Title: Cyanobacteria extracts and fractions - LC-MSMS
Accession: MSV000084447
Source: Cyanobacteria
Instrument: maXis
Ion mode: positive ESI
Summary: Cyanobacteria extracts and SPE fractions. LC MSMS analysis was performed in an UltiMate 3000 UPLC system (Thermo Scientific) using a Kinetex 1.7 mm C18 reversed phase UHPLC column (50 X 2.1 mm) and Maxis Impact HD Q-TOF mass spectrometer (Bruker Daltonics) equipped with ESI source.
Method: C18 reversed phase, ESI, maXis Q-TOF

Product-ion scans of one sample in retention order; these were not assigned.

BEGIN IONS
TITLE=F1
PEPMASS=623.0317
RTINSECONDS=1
289.9318 6
331.9435 9
351.9508 8
393.9638 18
413.9720 13
415.9663 12
455.9830 15
457.9809 6
475.9895 19
477.9859 33
540.0043 82
541.0074 10
558.0148 26
623.0321 100
END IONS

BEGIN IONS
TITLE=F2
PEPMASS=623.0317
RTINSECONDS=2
289.9330 5
331.9443 10
351.9518 7
393.9637 16
413.9709 11
415.9667 10
455.9827 15
457.9789 5
475.9901 16
477.9860 31
540.0039 84
541.0076 9
558.0155 27
623.0318 100
END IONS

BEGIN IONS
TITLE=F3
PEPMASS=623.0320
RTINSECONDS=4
289.9319 5
331.9432 9
351.9507 8
393.9644 20
413.9712 11
415.9677 11
455.9830 18
457.9771 5
475.9893 20
477.9862 33
540.0038 89
541.0065 10
558.0144 29
623.0314 100
END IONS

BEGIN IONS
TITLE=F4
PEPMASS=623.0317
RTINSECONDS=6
289.9307 5
331.9439 9
351.9510 7
393.9641 17
413.9711 11
415.9675 11
455.9826 15
457.9779 5
475.9894 18
477.9859 31
540.0038 78
541.0065 9
558.0150 24
623.0316 100
END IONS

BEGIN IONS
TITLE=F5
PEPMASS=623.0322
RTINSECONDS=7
289.9310 5
331.9439 8
351.9525 7
393.9633 19
413.9699 14
415.9673 11
455.9824 17
457.9762 5
475.9895 17
477.9853 32
540.0035 84
541.0074 10
558.0152 25
623.0314 100
END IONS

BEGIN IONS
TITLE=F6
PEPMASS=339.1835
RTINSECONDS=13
146.9745 10
164.9859 11
182.9434 34
183.9428 9
184.9416 9
190.9704 19
200.9552 31
201.9565 12
216.9338 9
218.9672 100
219.9681 29
220.9660 27
234.9454 14
278.9747 14
END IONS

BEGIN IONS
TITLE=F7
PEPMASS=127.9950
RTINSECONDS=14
70.0329 50
84.9303 100
85.9351 7
86.9346 5
86.9656 9
98.9576 6
99.9733 13
101.9717 12
102.9432 22
104.9759 6
120.0068 6
120.9553 6
END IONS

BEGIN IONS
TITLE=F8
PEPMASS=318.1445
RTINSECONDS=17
84.9300 20
95.0210 16
111.0178 31
139.0159 100
162.9546 58
167.0132 41
171.0449 54
180.9639 41
199.0433 20
227.0402 38
227.0998 16
258.1204 35
286.1199 20
318.1452 34
END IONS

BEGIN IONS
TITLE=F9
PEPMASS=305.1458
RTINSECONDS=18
102.9795 5
118.9764 5
136.9877 8
146.9743 19
154.9998 4
164.9865 26
165.9861 4
166.9839 15
182.9995 9
206.0511 4
224.0619 6
224.9946 6
303.1686 4
305.1457 100
END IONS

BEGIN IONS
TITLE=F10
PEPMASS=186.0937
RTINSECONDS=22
70.0334 100
84.9307 11
102.9788 7
103.0273 7
116.0447 66
118.9745 10
127.9444 7
130.0405 8
136.9890 15
145.9567 23
155.0031 13
160.9812 7
171.0711 10
172.0841 6
END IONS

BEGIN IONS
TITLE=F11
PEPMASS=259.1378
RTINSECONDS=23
93.0415 8
101.9221 17
105.0432 55
106.0445 7
117.0430 7
123.0670 10
130.0404 8
134.9316 54
134.9541 13
136.9889 10
152.9474 11
153.0809 11
257.1520 40
259.1372 100
END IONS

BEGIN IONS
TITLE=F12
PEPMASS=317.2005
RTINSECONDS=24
84.9305 42
105.0428 16
107.0577 11
119.0613 18
131.0609 11
143.0616 11
145.0780 16
157.0790 14
161.0758 10
162.9530 100
171.0977 11
180.9649 81
198.9756 15
240.1060 21
END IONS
